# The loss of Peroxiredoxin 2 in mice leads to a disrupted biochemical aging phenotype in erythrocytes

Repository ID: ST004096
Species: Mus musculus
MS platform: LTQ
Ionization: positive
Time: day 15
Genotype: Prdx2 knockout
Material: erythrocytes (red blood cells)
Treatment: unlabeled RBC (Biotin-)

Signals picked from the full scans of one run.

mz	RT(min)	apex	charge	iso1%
300.1	6.34	2.8e4	-	-
230.1	6.34	2.6e4	-	-
256.2	6.34	2.4e4	-	-
288.1	6.34	2.3e4	-	-
409.3	6.34	2.2e4	-	-
385.3	6.34	2.2e4	-	-
248.0	6.34	1.6e4	-	-
261.0	6.34	1.4e4	-	-
276.1	6.34	1.4e4	-	-
327.3	6.34	1.3e4	-	-
366.1	6.34	1.2e4	-	-
381.2	6.34	9.0e3	-	-
411.2	6.35	5.3e4	-	-
190.1	6.35	2.7e4	-	-
327.7	6.35	2.1e4	-	-
314.0	6.35	2.0e4	-	-
274.1	6.35	1.8e4	-	-
154.2	6.35	1.8e4	-	-
264.1	6.35	1.7e4	-	-
144.2	6.35	1.6e4	-	-
341.6	6.35	1.1e4	-	-
434.7	6.35	9.1e3	-	-
184.1	6.36	5.2e4	-	-
141.2	6.36	3.6e4	-	-
216.1	6.36	2.7e4	-	-
146.2	6.36	2.6e4	-	-
262.0	6.36	2.5e4	-	-
233.1	6.36	2.5e4	-	-
244.1	6.36	2.5e4	-	-
118.2	6.36	2.1e4	-	-
405.5	6.36	2.0e4	-	-
122.2	6.36	1.4e4	-	-
252.0	6.36	1.3e4	-	-
425.4	6.36	1.3e4	-	-
398.0	6.36	1.1e4	-	-
114.2	6.36	4.7e4	-	-
188.0	6.36	3.3e4	-	-
134.2	6.36	3.0e4	-	-
309.9	6.36	2.5e4	-	-
226.1	6.36	2.1e4	-	-
